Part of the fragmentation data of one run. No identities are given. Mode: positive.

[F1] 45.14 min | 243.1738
173.0957 999
243.1738 823
174.0990 111
187.1114 95

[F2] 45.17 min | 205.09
149.0231 999
163.0274 150
145.0169 125
163.0750 122
57.0706 78
150.0262 66
119.0016 56
87.0444 55
177.0788 42

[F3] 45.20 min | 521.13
219.0535 999
347.0426 411
329.0321 366
191.0587 344
445.1165 201
173.0482 154
118.0863 125
387.1472 100
184.0729 95
387.0378 88
311.0217 81
215.1063 75
147.0325 70
405.0488 48
330.0352 47
405.1574 47
237.0642 43
104.1071 42
365.0529 42
348.0468 41

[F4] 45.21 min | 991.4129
347.0424 999
329.0319 919
613.2094 832
595.1988 571
387.0372 226
405.0488 180
671.2141 166
387.1474 162
311.0224 160
614.2119 150
215.1064 118
348.0445 118
631.2204 115
405.1582 112
596.2020 101
285.1851 91
531.1324 86
577.1877 81
689.2262 81
653.2049 79
361.0583 78
365.0532 75
330.0339 53
184.0732 41

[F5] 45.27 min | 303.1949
215.1063 999
285.1843 235
216.1096 134
229.1219 77
286.1877 48
173.0595 46

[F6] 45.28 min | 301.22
283.1686 999
283.0594 773
284.1720 188
283.2040 128
284.0628 124
269.0438 102
213.0905 101
241.1582 64
109.1013 51
95.0858 50
265.1945 47
271.2051 47
213.1633 45
213.1270 44
215.1062 43

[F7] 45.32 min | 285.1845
215.1062 999
285.1842 188
216.1094 129
229.1218 94
173.0594 67
187.0750 40

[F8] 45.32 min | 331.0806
272.0673 999
287.0908 707
299.0544 543
273.0706 133
288.0941 111
255.0646 82
300.0577 77

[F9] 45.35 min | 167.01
84.9602 999
102.9705 292
146.0860 157
125.9862 141
111.0207 69
120.9809 66
102.0222 55
110.0577 55
124.0869 43
102.9896 41

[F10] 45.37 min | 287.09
287.0907 999
216.1096 734
215.1063 261
272.0673 246
217.1124 88
230.1251 80
269.1897 45
174.0626 39
69.0705 35
244.1408 34
111.1168 33
268.1772 31

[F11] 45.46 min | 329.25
187.1477 999
311.2359 920
133.1009 664
173.1321 654
257.1893 487
239.1788 448
297.0384 326
98.9844 315
255.1736 248
163.1114 232
312.2393 216
91.0546 200
145.1008 196
185.1321 176
293.2256 174
329.2464 172
147.1165 170
95.0858 169
119.0855 148
159.1164 145
241.1581 142
175.1113 136
188.1508 134
93.0701 133
81.0703 131
227.1788 128
237.1632 127
121.1011 126

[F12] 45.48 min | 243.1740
173.0957 999
243.1737 828
203.0759 101
174.0990 101
187.1113 84

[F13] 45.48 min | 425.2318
81.0704 999
95.0858 878
105.0701 699
159.1164 626
171.1163 583
79.0547 568
133.0646 562
243.1739 560
93.0702 551
183.1166 491
242.1654 489
209.1324 485
107.0855 478
109.1014 465
227.1428 460
187.1112 449
69.0705 445
119.0491 436
237.1631 431
185.1323 421
225.1631 413
241.1579 397
223.1476 383
67.0548 382
195.1165 369
119.0854 364
91.0545 361
199.1115 361

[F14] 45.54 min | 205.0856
149.0231 999
163.0274 161
145.0169 136
57.0706 72
150.0263 60
119.0015 55
177.0787 46
87.0444 45
100.9912 43

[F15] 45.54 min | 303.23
215.1060 999
285.1840 248
216.1093 140
229.1217 82
286.1874 53
173.0593 47

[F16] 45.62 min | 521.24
219.0536 999
191.0588 271
173.0483 116
184.0730 80
347.0428 72
329.0322 72
237.0641 55
220.0570 54
387.1471 48
457.2265 41
104.1073 41

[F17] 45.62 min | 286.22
215.1063 999
216.1096 337
229.1219 96
173.0595 68
211.1479 61
225.1635 47
267.2102 45
187.0751 41

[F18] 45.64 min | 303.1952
215.1062 999
285.1843 266
216.1095 127
229.1219 81
286.1877 51
173.0595 46

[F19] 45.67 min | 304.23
215.1062 999
216.1094 345
285.1842 240
286.1875 127
229.1219 77
173.0594 50

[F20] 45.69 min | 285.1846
215.1063 999
285.1844 196
211.1478 128
216.1095 122
225.1634 117
229.1219 105
267.2102 96
173.0594 61
169.1009 44

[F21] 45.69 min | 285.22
215.1062 999
216.1094 137
211.1477 135
225.1633 109
267.2100 108
229.1218 87
285.2203 80
173.0594 58
169.1009 50
187.0750 41

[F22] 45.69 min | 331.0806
272.0672 999
299.0542 867
287.0906 736
273.0705 131
300.0576 118
288.0939 104
91.0546 81
255.0645 63
98.9844 51
215.1063 45
271.0594 42
173.1322 42

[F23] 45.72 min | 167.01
84.9602 999
102.9705 246
146.0860 169
125.9862 151
102.0222 99
111.0207 86
93.9845 78
110.0577 72
124.0870 68
84.0118 60
120.9809 60
102.9896 54
107.0858 49

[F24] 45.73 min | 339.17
321.1606 999
251.0828 745
231.1375 634
279.1140 552
285.1842 480
215.1062 436
269.0932 320
322.1640 166
232.1409 97
243.1374 90
286.1877 89
280.1174 83
252.0860 82
229.1220 71
95.0858 62
322.2732 58
265.0984 56
173.0595 51
81.0703 47
216.1096 45

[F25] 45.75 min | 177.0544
149.0231 999
73.0654 293
89.0601 128
135.1014 71
150.0264 65
59.0499 41

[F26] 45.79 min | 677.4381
343.2231 999
357.2027 853
339.1924 471
321.1815 217
344.2264 161
358.2067 129
340.1961 75
321.1609 65

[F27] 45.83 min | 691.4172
357.2026 999
339.1923 659
321.1815 321
358.2063 142
340.1964 91
322.1851 54
184.0730 44

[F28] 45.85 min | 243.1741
173.0959 999
243.1740 821
174.0992 109
203.0760 99
187.1115 82
203.0590 43

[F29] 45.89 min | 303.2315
215.1062 999
285.1842 282
285.2204 216
211.1477 140
225.1633 125
216.1095 118
267.2100 99
303.2311 93
229.1218 79
243.1738 69
159.1165 59
229.1581 54
257.1894 54
286.1876 53
185.1321 51
197.1322 49
267.1737 46
213.1633 45
239.1788 44
286.2237 43
169.1008 42
173.1322 41
173.0594 41

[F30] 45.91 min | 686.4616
299.1998 999
281.1893 623
263.1788 406
317.2102 326
300.2030 121
225.1269 114
243.1374 114
239.1789 113
237.1632 107
282.1927 90
253.1944 75
185.1321 71
199.1476 60
264.1820 56
171.1164 56
207.1375 50
318.2133 48
197.1321 48
183.1165 43
225.1632 43
239.1426 41

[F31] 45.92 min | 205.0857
149.0231 999
163.0274 155
145.0170 113
57.0706 69
150.0264 65
177.0788 51
119.0015 50
87.0445 46

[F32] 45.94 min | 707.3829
355.1565 999
373.1672 368
337.1462 317
356.1600 144
374.1711 57
338.1488 45
260.0760 42

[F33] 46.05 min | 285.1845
215.1063 999
285.1844 428
211.1477 266
267.2101 225
225.1633 224
216.1095 132
267.1739 103
229.1218 100
169.1009 79
197.1322 74
213.1635 73
241.1945 71
183.1166 68
173.0594 67
239.1790 59
229.1583 59
185.1322 55
225.1271 52
71.0497 51
173.1321 48
268.2134 47
171.1164 46
257.1895 46
199.1478 45
243.1376 43

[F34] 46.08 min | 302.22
215.1062 999
285.1843 343
285.2202 131
243.1738 105
229.1219 86
211.1477 83
225.1633 77
267.2100 68
123.1168 68
257.1894 60
267.1737 48
283.1687 47
173.0594 45
159.1165 43
95.0858 43
185.1321 42
121.1012 40

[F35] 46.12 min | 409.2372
117.0699 999
91.0546 789
171.1165 723
105.0701 662
241.1582 657
119.0491 647
211.1477 629
225.1635 612
213.1268 581
81.0704 580
133.0646 578
159.1165 574
107.0857 573
135.0802 552
183.1165 548
93.0702 537
157.1009 533
237.1636 530
121.1012 529
185.1320 523
95.0859 521
197.1323 505
145.1010 500
209.1323 496
223.1479 492
169.1009 489
109.1014 480
119.0856 478

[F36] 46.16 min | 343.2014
283.1687 999
255.1738 254
284.1721 184
61.0409 150
290.1274 140
237.1633 131
163.0751 116
240.2318 109
215.1064 107
300.1951 87
327.0772 85
95.0865 77
255.1376 70
311.0540 70
81.0710 63
191.0588 63
227.1064 62
195.1165 62
265.1582 61
98.9851 60
201.0907 59
105.0344 55
209.0247 52
101.0242 50
109.1020 44
169.1009 44
119.0856 43
256.1770 41

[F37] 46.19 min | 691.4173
357.2025 999
339.1924 788
321.1816 308
358.2068 152
340.1960 121
184.0730 61
322.1847 55

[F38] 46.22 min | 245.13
174.0992 999
173.0959 418
203.0761 348
204.0778 146
205.0735 120
175.0814 102
188.1148 99
175.1022 92
203.0592 83
191.0588 62
163.0275 47

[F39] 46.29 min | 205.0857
149.0231 999
163.0274 186
145.0169 159
57.0706 91
119.0016 70
177.0787 67
150.0263 50
87.0444 49
100.9912 48

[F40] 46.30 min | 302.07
269.0438 999
270.0471 327
215.1062 274
285.1842 85
283.0594 64

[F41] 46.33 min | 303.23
215.1063 999
285.1844 309
271.0496 223
243.1740 141
216.1096 139
229.1219 87
286.1877 61
269.0439 59
285.2200 59
173.0959 56
173.0595 52
243.1378 48
211.1479 46
69.0705 45
225.1634 45
257.1895 44

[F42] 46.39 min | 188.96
147.9308 999
106.9047 977
149.0231 396
147.0500 82

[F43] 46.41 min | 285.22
215.1063 999
267.1739 228
216.1096 141
229.1219 137
211.1478 130
225.1634 122
225.1270 109
267.2102 108
285.2199 91
257.1894 81
197.0958 73
241.1583 73
169.1009 60
199.1115 58
173.0595 57
243.1375 56
171.0801 54
268.1773 50
183.1166 48
197.1322 48
187.1115 46
203.0587 43
243.1738 42
239.1790 40
211.1113 40

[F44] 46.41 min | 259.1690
191.0587 999
219.0536 945
173.0483 409
147.0326 196
259.1688 118
189.0908 82
154.9414 77
172.9520 69
209.0693 66
241.1583 58
129.0222 46
237.0641 45

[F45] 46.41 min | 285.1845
215.1064 999
285.1844 650
267.1739 235
211.1478 130
216.1097 124
229.1220 120
225.1271 120
267.2101 118
225.1634 110
241.1584 86
257.1896 74
197.0958 71
173.0595 71
243.1377 62
199.1114 60
171.0802 56
203.0588 55
197.1323 54
169.1010 50
243.1741 49
268.1772 47
239.1791 43
229.1585 43
183.1166 42
187.1115 41
211.1115 41

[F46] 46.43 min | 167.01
84.9601 999
102.9705 286
146.0859 156
125.9861 153
111.0207 72
120.9808 67
102.0221 62
93.9844 50
124.0869 44
110.0576 42

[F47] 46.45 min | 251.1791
181.0148 999
197.0279 461
188.0226 449
172.0095 392
251.1788 313
181.1007 265
149.0230 194
190.0200 114
209.1320 96
179.0173 89
223.1112 87
98.9844 86
163.0042 80
195.1165 65
59.0498 47

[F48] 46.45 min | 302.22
270.0470 999
215.1061 171
269.0438 162
271.0492 121
285.1842 50

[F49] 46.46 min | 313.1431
91.0546 999
149.0231 429
281.1531 119
92.0580 57

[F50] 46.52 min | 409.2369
337.0179 999
225.1633 758
183.1166 670
355.0284 647
171.1166 635
209.1321 605
159.1165 598
211.1479 593
105.0701 587
91.0546 578
81.0704 535
95.0859 527
223.1476 527
169.1009 512
107.0857 495
269.0440 494
197.1323 478
237.1635 465
249.1638 461
239.1790 460
267.1742 458
79.0548 458
93.0702 453
185.1323 453
195.1165 450
135.0804 444
157.1008 419
145.1008 415

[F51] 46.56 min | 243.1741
173.0959 999
243.1740 826
203.0760 152
174.0992 116
187.1115 85
203.0590 78
175.0640 42

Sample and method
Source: Aspergillus wentii
MS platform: Q Exactive
Study: FAC-MS A terreus
Repository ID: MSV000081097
